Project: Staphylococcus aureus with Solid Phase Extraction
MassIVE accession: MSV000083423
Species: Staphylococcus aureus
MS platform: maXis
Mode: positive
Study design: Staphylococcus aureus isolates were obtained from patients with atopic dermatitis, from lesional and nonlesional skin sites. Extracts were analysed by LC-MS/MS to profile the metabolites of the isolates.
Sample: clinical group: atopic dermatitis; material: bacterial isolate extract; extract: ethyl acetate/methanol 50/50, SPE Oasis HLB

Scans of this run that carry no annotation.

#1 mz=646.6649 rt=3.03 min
mz_values = [104.0544, 120.0813, 209.0894, 226.1175, 234.1075, 266.1266, 278.1492, 296.1620, 323.1697, 331.1593, 363.1772, 364.1712, 367.2386, 428.2144, 429.2096, 526.2722, 573.3261, 575.2804]
intensity_values = [116, 111, 119, 162, 118, 163, 213, 270, 187, 261, 215, 97, 95, 1000, 197, 100, 105, 95]

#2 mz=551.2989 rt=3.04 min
mz_values = [183.1077, 200.1380, 201.1413, 211.1398, 215.1330, 228.1332, 229.1438, 233.1288, 250.1132, 316.1983, 326.2017, 332.1285, 387.1928, 390.1979, 403.2261, 404.2329, 438.2354, 551.2943]
intensity_values = [113, 1000, 200, 73, 85, 616, 91, 65, 147, 61, 66, 59, 60, 76, 69, 79, 85, 90]

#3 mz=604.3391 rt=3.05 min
mz_values = [147.0790, 170.0405, 173.1228, 183.1526, 226.1214, 229.1560, 241.1861, 248.1239, 269.1688, 308.1945, 340.1559, 425.2487, 440.2513, 453.2492, 495.7909, 540.2836, 555.3134, 556.3134]
intensity_values = [151, 102, 286, 211, 160, 93, 108, 220, 109, 98, 273, 121, 119, 236, 105, 102, 1000, 487]

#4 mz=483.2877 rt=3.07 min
mz_values = [183.1525, 194.1311, 200.0280, 202.1253, 211.1423, 215.1392, 216.1335, 230.1069, 243.0799, 280.1954, 294.1764, 316.1824, 318.1999, 365.2202, 400.2032, 408.2252, 421.2918, 426.7485]
intensity_values = [246, 87, 103, 82, 97, 1000, 177, 130, 79, 79, 96, 176, 106, 79, 79, 79, 114, 97]

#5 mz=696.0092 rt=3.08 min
mz_values = [106.0516, 198.1266, 216.0988, 226.1208, 235.1173, 248.1138, 266.1217, 278.1454, 294.1083, 296.1606, 331.1572, 351.2070, 363.1689, 367.2294, 395.2256, 428.2139, 429.2328, 576.2791]
intensity_values = [175, 132, 102, 154, 249, 113, 184, 224, 113, 182, 337, 149, 192, 119, 124, 1000, 113, 102]

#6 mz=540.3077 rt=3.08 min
mz_values = [183.1108, 200.1386, 201.1429, 211.1424, 215.1381, 216.1410, 228.1344, 229.1354, 294.1803, 308.1935, 316.1869, 317.1898, 325.1827, 409.2431, 426.7438, 427.2535, 535.3226, 537.2966]
intensity_values = [30, 442, 51, 48, 1000, 103, 399, 45, 28, 63, 115, 28, 32, 26, 26, 68, 35, 40]

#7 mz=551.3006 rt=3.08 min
mz_values = [104.0545, 115.9594, 171.1478, 183.1090, 183.1476, 200.1375, 201.1442, 215.1376, 228.1344, 229.1313, 229.1522, 250.1180, 308.1992, 320.1223, 326.1815, 326.2111, 437.7384, 487.2720]
intensity_values = [192, 253, 109, 115, 220, 948, 147, 130, 1000, 201, 182, 358, 217, 140, 109, 309, 160, 115]

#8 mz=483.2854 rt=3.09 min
mz_values = [98.0631, 129.0568, 183.1456, 186.0781, 211.1435, 215.1395, 216.1402, 224.1236, 228.0170, 229.1553, 245.1791, 260.0916, 272.1582, 374.7070, 408.2482, 421.2901, 461.7766, 481.2730]
intensity_values = [190, 132, 136, 89, 217, 1000, 99, 96, 97, 105, 94, 113, 104, 140, 93, 177, 86, 93]

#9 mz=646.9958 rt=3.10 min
mz_values = [120.0779, 226.1196, 230.1121, 234.1151, 235.1190, 249.0981, 266.1226, 278.1514, 323.1723, 331.1590, 332.1637, 363.1765, 395.2224, 428.2121, 429.2081, 429.2265, 575.2769, 644.0184]
intensity_values = [123, 212, 157, 112, 186, 138, 401, 264, 312, 404, 149, 185, 133, 1000, 154, 135, 143, 126]

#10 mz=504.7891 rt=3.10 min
mz_values = [127.0905, 197.1273, 199.1066, 215.1395, 226.1185, 230.1119, 231.1147, 244.1257, 272.1526, 273.1556, 274.1683, 307.1847, 339.2007, 438.2648, 468.2461, 493.2722, 502.6893, 503.2871]
intensity_values = [78, 124, 54, 96, 164, 1000, 138, 78, 68, 106, 60, 56, 91, 55, 162, 54, 61, 60]

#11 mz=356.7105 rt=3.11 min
mz_values = [110.0713, 113.0464, 142.1068, 180.0764, 180.1119, 181.0949, 183.1051, 183.9756, 216.1163, 217.1332, 221.1384, 222.1279, 229.1518, 230.1509, 240.1407, 295.1777, 311.1357, 314.9192]
intensity_values = [106, 67, 65, 130, 84, 69, 82, 63, 58, 127, 68, 65, 1000, 250, 209, 83, 61, 74]

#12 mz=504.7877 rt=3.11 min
mz_values = [116.0670, 197.1297, 198.1184, 213.0861, 215.1379, 226.1179, 229.1439, 230.1114, 231.1183, 253.1670, 273.1595, 290.1461, 325.1730, 339.2043, 342.1842, 468.2152, 468.2513, 469.2434]
intensity_values = [30, 36, 58, 128, 79, 115, 41, 1000, 81, 29, 29, 29, 33, 43, 28, 37, 46, 49]

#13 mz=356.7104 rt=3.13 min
mz_values = [116.0708, 135.0570, 169.1008, 180.0757, 181.0978, 187.1246, 218.1124, 223.1156, 225.1210, 229.1531, 230.1558, 231.1602, 240.1410, 241.1585, 291.1697, 295.1654, 304.1696, 337.2045]
intensity_values = [25, 24, 20, 47, 22, 24, 24, 34, 23, 1000, 77, 48, 84, 21, 40, 21, 26, 25]

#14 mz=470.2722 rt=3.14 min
mz_values = [120.0790, 183.1513, 195.1075, 217.1337, 229.1544, 230.1638, 240.1627, 245.0967, 245.1213, 246.0807, 331.2080, 376.2268, 380.2473, 382.2469, 391.2295, 405.2247, 410.2401, 470.2702]
intensity_values = [62, 63, 56, 80, 1000, 147, 81, 63, 95, 59, 56, 107, 55, 63, 57, 103, 124, 143]

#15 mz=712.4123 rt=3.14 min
mz_values = [116.0688, 146.0658, 181.0984, 182.0623, 183.1233, 215.1340, 226.1272, 229.1563, 230.1084, 281.0808, 363.1656, 395.1859, 415.2596, 428.2106, 439.2384, 532.1582, 600.3008, 712.4111]
intensity_values = [66, 64, 102, 86, 183, 64, 68, 130, 232, 65, 84, 65, 68, 75, 66, 65, 68, 1000]

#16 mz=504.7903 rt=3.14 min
mz_values = [86.0945, 116.0653, 155.1145, 173.1242, 182.0791, 183.1414, 222.0975, 226.1142, 229.1520, 230.0113, 230.0823, 230.1125, 245.1225, 336.9247, 356.2245, 440.2501, 500.3584, 503.2827]
intensity_values = [252, 237, 194, 241, 259, 187, 187, 212, 205, 198, 191, 1000, 252, 198, 248, 194, 191, 460]

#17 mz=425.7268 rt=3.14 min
mz_values = [87.0956, 88.0237, 101.0637, 201.1383, 229.1405, 230.1152, 231.1100, 244.1301, 255.1211, 257.1303, 269.1024, 305.1603, 326.2080, 366.2222, 380.1638, 411.1929, 412.2093, 421.3014]
intensity_values = [158, 208, 146, 276, 155, 1000, 197, 208, 155, 521, 149, 158, 149, 177, 146, 152, 152, 155]

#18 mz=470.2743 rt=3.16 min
mz_values = [116.0700, 127.0883, 169.1329, 191.1199, 197.1298, 217.1049, 229.1512, 242.1303, 254.1533, 279.1528, 299.0749, 304.1150, 311.0544, 333.1890, 342.1785, 376.2118, 407.2394, 410.2454]
intensity_values = [116, 131, 118, 102, 118, 104, 1000, 102, 128, 115, 111, 128, 107, 105, 214, 141, 116, 190]

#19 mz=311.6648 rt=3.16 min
mz_values = [107.0460, 115.0691, 116.0702, 126.0647, 132.9785, 195.1172, 215.1425, 235.1419, 245.1261, 246.1302, 261.1213, 263.1329, 264.1263, 270.2849, 271.1153, 289.8991, 292.1804, 309.1968]
intensity_values = [155, 52, 1000, 77, 79, 59, 61, 227, 108, 55, 234, 309, 86, 52, 66, 44, 69, 44]

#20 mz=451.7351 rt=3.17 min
mz_values = [120.0770, 139.0902, 140.1023, 183.1509, 211.1895, 212.0993, 215.1331, 217.1200, 220.1438, 229.1521, 230.1568, 231.1178, 309.1420, 312.1623, 332.1190, 343.1982, 347.2031, 440.2445]
intensity_values = [254, 157, 169, 169, 189, 279, 363, 242, 155, 1000, 172, 177, 310, 157, 136, 136, 136, 191]

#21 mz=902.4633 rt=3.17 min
mz_values = [184.1152, 212.0980, 217.1319, 229.1497, 296.1961, 332.1192, 339.2112, 343.2025, 382.1476, 440.2449, 440.2643, 446.2103, 474.2038, 538.1028, 644.2915, 685.3645, 748.8932, 902.4558]
intensity_values = [256, 252, 213, 757, 178, 224, 173, 152, 166, 286, 351, 162, 162, 155, 196, 164, 152, 1000]

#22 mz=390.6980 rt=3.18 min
mz_values = [143.1185, 171.1104, 193.0909, 217.1355, 227.1061, 229.1183, 229.1621, 254.1693, 267.0966, 285.1258, 286.1155, 287.1208, 329.1828, 338.1413, 344.1636, 366.1462, 381.1838, 382.1651]
intensity_values = [566, 1000, 127, 220, 181, 97, 139, 161, 216, 228, 129, 115, 115, 107, 230, 107, 129, 119]

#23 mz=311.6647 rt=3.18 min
mz_values = [116.0688, 117.0712, 120.0803, 136.0733, 189.1091, 217.0909, 217.1317, 218.1346, 229.1474, 235.1477, 236.0881, 236.1259, 245.1281, 246.1232, 252.1516, 261.7210, 263.1407, 269.1275]
intensity_values = [1000, 119, 295, 204, 87, 68, 323, 99, 99, 171, 133, 65, 374, 108, 21, 58, 335, 58]

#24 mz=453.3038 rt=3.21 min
mz_values = [147.1114, 163.1246, 195.1170, 195.1554, 200.1718, 207.0994, 211.1439, 211.1771, 215.1357, 226.0777, 231.0796, 241.1494, 245.0883, 306.2071, 340.2234, 341.2273, 399.1724, 453.3024]
intensity_values = [163, 187, 191, 207, 175, 175, 179, 293, 171, 276, 264, 240, 236, 358, 203, 175, 203, 1000]

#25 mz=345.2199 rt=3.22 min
mz_values = [110.0713, 116.0723, 136.0753, 151.0955, 167.1460, 222.9944, 223.1515, 228.9110, 229.1520, 230.1513, 234.1142, 237.0857, 251.1514, 252.1507, 253.0547, 254.2102, 324.2247, 324.6515]
intensity_values = [266, 347, 145, 59, 60, 60, 251, 53, 1000, 86, 58, 67, 644, 113, 50, 55, 49, 58]

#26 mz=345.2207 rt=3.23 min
mz_values = [110.0688, 116.0697, 178.1356, 195.0489, 211.1414, 223.1547, 224.1583, 229.1210, 229.1530, 230.1610, 231.1520, 234.1200, 249.0884, 251.1004, 251.1501, 252.1508, 324.2310, 330.1926]
intensity_values = [262, 122, 119, 30, 43, 300, 73, 66, 1000, 154, 34, 33, 56, 35, 672, 82, 42, 43]

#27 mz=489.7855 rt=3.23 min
mz_values = [86.0946, 126.0549, 173.1280, 201.1246, 226.1177, 229.1530, 230.1148, 230.1480, 298.1769, 326.2066, 327.1727, 327.2081, 340.1581, 341.1628, 425.2481, 437.2176, 453.2453, 454.2471]
intensity_values = [43, 38, 230, 70, 190, 376, 39, 34, 33, 1000, 34, 192, 220, 41, 70, 53, 208, 37]

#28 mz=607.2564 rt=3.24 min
mz_values = [116.0636, 133.0683, 155.0869, 184.1107, 195.0618, 211.1431, 212.0981, 213.0649, 221.0612, 229.1523, 309.0677, 338.1809, 344.1649, 439.2508, 446.6675, 588.2721, 605.3514, 607.2528]
intensity_values = [103, 96, 117, 130, 94, 115, 130, 153, 99, 132, 96, 105, 136, 96, 129, 96, 142, 1000]

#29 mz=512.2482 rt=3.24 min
mz_values = [116.0705, 136.0744, 147.0186, 173.1291, 201.1200, 217.1311, 226.0806, 228.1302, 230.1144, 295.1891, 301.1247, 323.1366, 340.1504, 359.2087, 360.1998, 430.2567, 472.2977, 500.2358]
intensity_values = [271, 364, 180, 1000, 283, 253, 201, 211, 364, 185, 185, 211, 306, 263, 216, 183, 180, 218]

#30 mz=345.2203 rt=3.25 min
mz_values = [86.0957, 110.0701, 116.0707, 166.0625, 178.1305, 183.1473, 211.1408, 223.1543, 224.1551, 229.1534, 230.1564, 251.1493, 252.1549, 319.2089, 324.2202]
intensity_values = [44, 166, 106, 20, 68, 37, 21, 245, 46, 1000, 142, 436, 42, 21, 24]

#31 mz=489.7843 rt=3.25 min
mz_values = [173.1233, 198.1194, 201.1216, 209.0554, 226.1175, 227.1223, 229.1535, 230.1564, 243.1119, 256.1285, 298.1723, 305.1599, 326.2075, 327.2122, 340.1632, 381.2086, 436.2016, 453.2434]
intensity_values = [254, 117, 72, 53, 136, 81, 619, 137, 59, 47, 55, 50, 1000, 263, 174, 64, 51, 199]

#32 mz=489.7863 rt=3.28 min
mz_values = [173.1281, 198.1239, 199.1051, 201.1233, 226.1157, 228.1373, 229.1545, 230.1594, 323.1646, 326.1650, 326.2056, 327.2187, 340.1559, 341.1702, 342.1794, 362.1782, 425.2473, 453.2382]
intensity_values = [102, 64, 92, 115, 216, 57, 326, 53, 85, 75, 1000, 99, 88, 159, 53, 70, 72, 201]

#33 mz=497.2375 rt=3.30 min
mz_values = [116.0703, 136.0754, 164.1000, 210.1550, 226.1246, 227.1068, 229.1577, 230.0735, 233.1263, 245.1287, 259.1133, 263.1374, 319.1845, 327.1326, 358.1272, 376.1523, 376.1838, 433.1052]
intensity_values = [1000, 126, 61, 65, 77, 76, 72, 69, 146, 61, 74, 80, 115, 86, 60, 76, 174, 82]

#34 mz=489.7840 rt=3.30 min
mz_values = [132.0697, 173.1276, 199.0716, 201.1219, 226.1184, 229.1550, 235.1502, 243.1113, 271.0981, 326.2078, 327.2211, 340.1630, 341.1718, 342.1530, 363.1645, 375.6999, 438.1910, 453.2399]
intensity_values = [80, 241, 81, 239, 384, 405, 92, 106, 97, 1000, 141, 292, 141, 77, 83, 78, 76, 124]

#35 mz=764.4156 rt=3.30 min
mz_values = [173.1259, 199.1469, 201.1233, 215.1364, 216.1421, 226.1157, 243.1143, 295.1376, 323.1364, 323.1700, 326.1600, 340.1664, 453.2389, 633.3411, 653.3603, 654.3501, 762.3676, 764.4165]
intensity_values = [485, 251, 247, 599, 409, 546, 207, 222, 268, 238, 207, 1000, 264, 247, 247, 310, 205, 424]

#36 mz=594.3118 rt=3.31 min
mz_values = [106.0486, 168.1314, 169.1378, 183.1488, 217.1273, 220.1073, 221.1024, 223.1546, 226.1017, 235.1427, 252.1323, 263.1412, 266.1267, 284.1631, 317.1464, 318.1334, 323.1665, 337.2185]
intensity_values = [180, 168, 240, 168, 219, 245, 192, 245, 198, 359, 308, 287, 180, 168, 1000, 557, 177, 231]

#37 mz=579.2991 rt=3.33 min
mz_values = [137.0842, 141.0993, 212.1034, 215.9926, 217.1293, 229.1530, 230.1044, 230.1555, 264.1337, 287.1309, 288.1071, 337.2174, 396.1894, 440.2400, 440.2577, 535.2209, 559.2612, 577.7628]
intensity_values = [104, 139, 105, 108, 153, 1000, 139, 218, 170, 201, 108, 119, 108, 237, 203, 129, 110, 170]

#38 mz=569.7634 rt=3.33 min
mz_values = [136.0757, 196.1080, 197.1231, 217.1272, 228.0989, 230.1116, 235.1438, 245.1236, 263.1382, 287.1347, 300.1479, 379.1390, 394.1968, 408.1846, 441.2083, 473.2798, 525.2551, 525.7543]
intensity_values = [632, 373, 696, 443, 428, 721, 507, 672, 463, 423, 373, 557, 403, 383, 582, 1000, 547, 637]

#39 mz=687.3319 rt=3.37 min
mz_values = [167.0816, 185.0933, 212.0977, 217.0801, 229.1168, 229.1538, 230.1562, 288.1207, 343.1980, 385.1672, 440.2509, 441.2500, 534.2321, 535.2162, 553.3399, 601.2726, 619.2712, 620.2736]
intensity_values = [68, 147, 147, 160, 60, 1000, 257, 257, 95, 81, 533, 227, 137, 59, 73, 57, 61, 70]

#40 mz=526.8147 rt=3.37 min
mz_values = [116.0732, 171.1099, 171.1470, 188.1433, 199.1439, 215.1548, 229.1531, 230.1598, 245.1247, 323.1689, 367.2493, 425.2147, 425.7088, 426.2013, 461.2864, 504.8031, 523.3373, 526.8154]
intensity_values = [58, 69, 154, 55, 117, 72, 1000, 145, 94, 50, 53, 127, 69, 56, 48, 49, 98, 401]

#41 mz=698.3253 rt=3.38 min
mz_values = [183.1429, 206.1269, 212.0984, 217.0856, 229.1562, 230.1251, 252.0709, 309.1459, 349.1462, 376.1862, 441.2610, 453.2483, 467.3311, 526.2656, 556.2108, 575.2979, 576.3892, 696.3121]
intensity_values = [308, 298, 292, 456, 1000, 197, 197, 187, 282, 190, 249, 410, 200, 207, 226, 272, 233, 203]

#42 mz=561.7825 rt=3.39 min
mz_values = [136.0739, 213.0791, 217.1366, 226.1172, 230.1152, 235.1400, 245.1296, 263.1360, 264.1409, 359.2040, 365.2185, 397.1807, 414.2178, 431.1712, 501.2789, 502.2338, 527.2224, 527.2884]
intensity_values = [260, 152, 367, 146, 396, 369, 204, 1000, 198, 190, 162, 140, 160, 215, 152, 140, 142, 171]

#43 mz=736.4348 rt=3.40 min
mz_values = [195.1257, 213.1213, 214.1232, 229.1529, 257.1357, 308.1967, 312.1905, 313.1623, 313.2010, 314.1350, 331.1693, 360.1788, 409.2353, 508.3275, 519.1970, 541.2807, 620.3286, 666.3443]
intensity_values = [27, 1000, 110, 57, 27, 76, 112, 28, 27, 27, 31, 37, 28, 31, 31, 31, 37, 27]

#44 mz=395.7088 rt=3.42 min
mz_values = [116.0673, 118.0874, 120.0793, 136.0717, 156.0823, 169.1051, 193.1113, 216.1012, 217.1271, 219.1503, 222.1057, 223.0977, 229.1547, 233.1245, 245.1280, 251.1449, 286.1855, 330.6652]
intensity_values = [469, 455, 724, 552, 483, 448, 365, 510, 400, 476, 407, 427, 1000, 365, 441, 476, 676, 372]

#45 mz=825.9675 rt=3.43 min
mz_values = [226.1601, 235.1244, 266.9910, 297.1676, 325.1715, 337.8978, 349.1100, 358.1387, 371.1013, 387.2387, 389.0269, 422.8625, 469.9245, 470.9125, 581.9434, 655.3711, 693.9574, 825.9624]
intensity_values = [101, 91, 78, 97, 80, 78, 88, 80, 99, 78, 80, 77, 102, 89, 126, 97, 243, 1000]

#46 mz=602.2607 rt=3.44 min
mz_values = [84.0762, 116.0708, 167.0764, 186.1208, 215.1388, 217.1334, 218.1391, 229.1606, 230.1106, 245.1269, 275.1068, 302.1539, 340.1328, 360.1914, 487.1935, 488.2095, 584.3350, 602.2533]
intensity_values = [235, 996, 390, 347, 307, 1000, 558, 406, 271, 275, 311, 235, 466, 530, 721, 263, 259, 418]

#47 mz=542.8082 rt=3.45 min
mz_values = [174.0573, 197.1218, 198.1259, 217.1368, 226.9765, 230.1091, 247.9218, 253.1890, 259.0914, 263.0535, 263.1004, 263.1422, 296.2000, 360.1923, 361.1456, 361.1907, 395.2662, 408.2144]
intensity_values = [115, 286, 137, 130, 105, 183, 102, 103, 137, 144, 153, 346, 153, 1000, 139, 164, 188, 132]

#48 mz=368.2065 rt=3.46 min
mz_values = [86.0935, 99.0684, 116.0703, 120.0773, 136.0744, 166.0886, 181.0861, 185.1639, 211.1373, 213.1562, 215.1729, 229.1608, 233.1367, 245.1260, 261.1224, 310.2074, 313.1969, 362.2097]
intensity_values = [55, 63, 1000, 153, 110, 76, 62, 208, 57, 135, 64, 75, 55, 174, 165, 78, 67, 69]

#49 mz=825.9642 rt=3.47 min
mz_values = [191.0866, 240.0079, 245.8609, 247.0921, 335.9055, 392.2553, 416.2031, 436.1863, 479.9192, 519.2465, 538.2912, 545.2714, 582.8611, 600.2762, 642.8394, 693.9506, 745.4414, 825.9630]
intensity_values = [102, 95, 107, 103, 180, 92, 102, 110, 92, 97, 99, 151, 95, 92, 99, 134, 99, 1000]

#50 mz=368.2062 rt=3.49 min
mz_values = [86.1018, 116.0682, 120.0818, 135.1165, 136.0832, 185.1223, 185.1692, 186.1667, 213.1587, 217.1076, 217.1352, 233.1515, 245.1293, 246.1285, 261.1198, 265.1559, 277.1818, 308.1197]
intensity_values = [83, 1000, 135, 66, 86, 56, 97, 62, 159, 53, 290, 74, 72, 86, 216, 79, 63, 83]

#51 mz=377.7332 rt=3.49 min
mz_values = [87.0585, 116.0706, 159.0840, 169.1312, 183.1498, 195.1486, 205.0903, 211.1456, 213.0885, 229.1549, 266.1043, 282.1837, 293.1133, 296.1802, 308.0157, 331.1206, 363.2309, 376.1323]
intensity_values = [224, 161, 168, 177, 183, 295, 149, 248, 189, 1000, 161, 227, 149, 217, 174, 149, 152, 165]

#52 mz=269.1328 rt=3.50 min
mz_values = [86.0950, 175.1353, 225.0747, 245.0504, 269.1350]
intensity_values = [214, 214, 131, 139, 1000]

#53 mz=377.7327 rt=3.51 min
mz_values = [138.1250, 169.1310, 173.1068, 185.1606, 201.9964, 216.9869, 223.1488, 225.1708, 229.1519, 237.1710, 263.1382, 265.1650, 282.1930, 312.1841, 335.1580, 353.1741, 376.2084, 377.7351]
intensity_values = [90, 97, 116, 215, 85, 145, 151, 103, 1000, 112, 145, 123, 188, 96, 68, 121, 105, 142]

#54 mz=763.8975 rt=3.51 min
mz_values = [213.0862, 227.1067, 230.1146, 231.1044, 244.1278, 245.1290, 263.1481, 282.0815, 337.2305, 365.2135, 367.1974, 395.1793, 507.2654, 508.2722, 609.3392, 636.3333, 656.3244, 657.3320]
intensity_values = [45, 40, 121, 35, 1000, 88, 48, 33, 120, 93, 39, 44, 92, 59, 39, 33, 93, 73]

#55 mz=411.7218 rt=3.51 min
mz_values = [116.0701, 117.0737, 119.0535, 120.0779, 136.0787, 173.1263, 201.1241, 217.1312, 225.1581, 245.1200, 261.1150, 263.1438, 281.1387, 281.1707, 282.1851, 298.1721, 300.1936, 360.1854]
intensity_values = [1000, 135, 104, 252, 117, 913, 817, 309, 100, 126, 170, 380, 120, 113, 98, 96, 415, 228]

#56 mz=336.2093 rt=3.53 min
mz_values = [86.0973, 120.0801, 132.1021, 167.1179, 171.1477, 172.1501, 183.1345, 195.1116, 197.1264, 199.1426, 200.1421, 217.1287, 279.1747, 280.1732, 294.1787, 296.1950, 314.1870, 315.1864]
intensity_values = [171, 671, 1000, 77, 310, 36, 46, 137, 103, 259, 32, 71, 55, 34, 75, 82, 109, 32]

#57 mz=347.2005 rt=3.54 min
mz_values = [132.0991, 138.0469, 150.0526, 171.0798, 171.1476, 172.0879, 172.1521, 178.0583, 188.0658, 189.0797, 199.0965, 199.1421, 217.1342, 229.1165, 249.1032, 285.0493, 286.1158, 345.1941]
intensity_values = [157, 120, 102, 122, 1000, 122, 114, 96, 205, 122, 90, 799, 185, 112, 137, 120, 122, 92]

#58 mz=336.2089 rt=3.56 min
mz_values = [86.0975, 116.0678, 120.0812, 126.0570, 132.1022, 167.1163, 171.1463, 183.1289, 195.1102, 196.1186, 199.1439, 200.1479, 212.1396, 217.1303, 245.1289, 279.1665, 296.1874, 314.1860]
intensity_values = [696, 124, 939, 110, 801, 231, 1000, 153, 365, 169, 548, 111, 281, 233, 120, 138, 198, 363]

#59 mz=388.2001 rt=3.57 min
mz_values = [84.0460, 149.0230, 169.1381, 171.1175, 171.1492, 199.1422, 214.0879, 245.1212, 257.0079, 273.0933, 308.0842, 315.2330, 332.7036, 341.2014, 342.1858, 373.1448, 375.1023, 380.0733]
intensity_values = [136, 218, 142, 195, 1000, 537, 168, 145, 145, 139, 150, 168, 147, 183, 168, 159, 145, 139]

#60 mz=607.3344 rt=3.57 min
mz_values = [94.0700, 169.1340, 186.1699, 199.0938, 203.0998, 213.1576, 221.0913, 223.0514, 228.1388, 230.1162, 231.1265, 328.2146, 365.2103, 421.2317, 455.2080, 486.2903, 497.7546, 594.3374]
intensity_values = [132, 121, 111, 104, 125, 111, 92, 90, 134, 1000, 167, 140, 175, 127, 102, 134, 123, 111]

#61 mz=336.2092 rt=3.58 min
mz_values = [86.0942, 120.0797, 132.0956, 135.1122, 168.1102, 169.1310, 171.1444, 195.1110, 197.1284, 199.1409, 217.1335, 236.8749, 245.1245, 279.1740, 296.1940, 314.1921, 315.2017, 319.1333]
intensity_values = [213, 1000, 652, 296, 182, 174, 684, 660, 324, 751, 209, 174, 198, 332, 229, 249, 178, 194]

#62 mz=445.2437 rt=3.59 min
mz_values = [127.0934, 136.0787, 173.1273, 217.1184, 217.1391, 229.1499, 235.1447, 236.1478, 245.1263, 254.1517, 263.1380, 264.1378, 286.1801, 312.1317, 332.1781, 383.2318, 384.2273, 399.2060]
intensity_values = [149, 709, 291, 335, 241, 498, 1000, 176, 341, 142, 822, 203, 316, 142, 144, 661, 241, 218]

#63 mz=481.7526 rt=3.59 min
mz_values = [116.0707, 120.0790, 144.1141, 171.1117, 199.1148, 217.1331, 223.0899, 223.1127, 224.1090, 227.0986, 227.1447, 228.0992, 247.1561, 250.8883, 278.2320, 326.1667, 349.2213, 394.1616]
intensity_values = [263, 1000, 151, 105, 227, 169, 163, 327, 339, 252, 125, 154, 147, 145, 111, 481, 116, 116]

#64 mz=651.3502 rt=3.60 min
mz_values = [133.0621, 173.1329, 183.1451, 184.1467, 185.1653, 201.1216, 213.0834, 230.1116, 231.1147, 245.1170, 300.1913, 301.2004, 337.2223, 440.2429, 452.2417, 463.2513, 464.2636, 594.3164]
intensity_values = [51, 66, 62, 53, 77, 124, 69, 1000, 166, 52, 266, 93, 75, 72, 56, 163, 98, 79]

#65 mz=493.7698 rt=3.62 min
mz_values = [116.0685, 127.0895, 155.0804, 166.0313, 172.1093, 217.1334, 231.0224, 244.1279, 245.1336, 248.1607, 263.1355, 273.1108, 293.1075, 296.1561, 365.2177, 367.2136, 399.2011, 434.2801]
intensity_values = [1000, 143, 137, 146, 158, 258, 183, 211, 177, 174, 155, 152, 202, 196, 236, 143, 283, 177]

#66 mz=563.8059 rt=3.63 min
mz_values = [118.0857, 171.1466, 199.1376, 217.1329, 229.1240, 229.1526, 230.1111, 231.1026, 244.1231, 245.0987, 321.1819, 337.2253, 338.2251, 345.1934, 360.2019, 405.7112, 416.1563, 427.2584]
intensity_values = [115, 124, 183, 440, 136, 404, 1000, 135, 473, 112, 128, 163, 133, 145, 126, 108, 113, 135]

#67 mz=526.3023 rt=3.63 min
mz_values = [119.0784, 159.1027, 171.0912, 171.1098, 181.0734, 181.1042, 209.0912, 215.1407, 245.1272, 267.1500, 268.1558, 312.1695, 342.2577, 390.1813, 395.2306, 413.2202, 480.4746, 526.3031]
intensity_values = [158, 178, 241, 146, 166, 181, 143, 404, 152, 149, 163, 289, 172, 212, 579, 272, 166, 1000]

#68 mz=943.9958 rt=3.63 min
mz_values = [177.1633, 245.1414, 248.0951, 344.1739, 384.1365, 436.1592, 446.2058, 455.2394, 484.1062, 496.3058, 507.2084, 633.9384, 638.3593, 658.2842, 781.8727, 784.4604, 856.3514, 943.9979]
intensity_values = [82, 69, 88, 63, 67, 89, 73, 80, 109, 80, 63, 82, 67, 80, 80, 69, 82, 1000]

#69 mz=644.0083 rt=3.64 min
mz_values = [212.1409, 213.1049, 230.1259, 241.0817, 244.1304, 246.1407, 247.0815, 251.1750, 261.1148, 274.1669, 285.1327, 304.1621, 342.2355, 344.1782, 394.1840, 403.0392, 560.3032, 603.4420]
intensity_values = [455, 562, 482, 437, 705, 536, 536, 482, 491, 544, 509, 384, 1000, 375, 393, 411, 509, 375]

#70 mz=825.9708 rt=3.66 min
mz_values = [169.1340, 213.1369, 225.1647, 229.9254, 249.0064, 264.8521, 335.9239, 378.8984, 404.9644, 469.9142, 475.1804, 485.1395, 531.1774, 532.3167, 581.9648, 693.9377, 726.3184, 825.9685]
intensity_values = [124, 127, 96, 112, 96, 160, 114, 106, 112, 122, 125, 116, 106, 160, 98, 143, 98, 1000]

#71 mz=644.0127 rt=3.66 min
mz_values = [133.0602, 206.1239, 211.1476, 217.1281, 223.0988, 224.9956, 229.1629, 244.1257, 265.1088, 266.1336, 291.1326, 300.1079, 302.1339, 326.2263, 405.0480, 414.2277, 431.9808, 644.0094]
intensity_values = [122, 135, 122, 117, 183, 132, 137, 239, 137, 170, 124, 122, 124, 129, 137, 155, 152, 1000]

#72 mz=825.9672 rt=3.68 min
mz_values = [228.9114, 261.9076, 263.9048, 264.9572, 288.1255, 337.8990, 341.9315, 359.9247, 412.2359, 421.1271, 428.2147, 449.9085, 559.9277, 586.9497, 672.3724, 693.9483, 694.9562, 825.9597]
intensity_values = [147, 185, 262, 119, 121, 143, 151, 117, 134, 177, 121, 119, 149, 117, 140, 204, 119, 1000]

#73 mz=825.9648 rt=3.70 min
mz_values = [169.0875, 169.1339, 183.1130, 187.1094, 212.1051, 215.1467, 261.9043, 298.1833, 337.8993, 338.8985, 437.1550, 563.8994, 611.0492, 616.7330, 624.3516, 693.9286, 695.9305, 825.9608]
intensity_values = [87, 100, 79, 84, 97, 87, 97, 88, 82, 76, 119, 97, 87, 90, 90, 81, 82, 1000]

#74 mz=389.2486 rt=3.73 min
mz_values = [149.0161, 197.1121, 211.1028, 229.1293, 238.9142, 284.1637, 299.0463, 302.0700, 308.9132, 329.1774, 368.0660, 387.2350, 389.2505]
intensity_values = [83, 75, 99, 80, 108, 96, 87, 55, 61, 52, 44, 62, 1000]
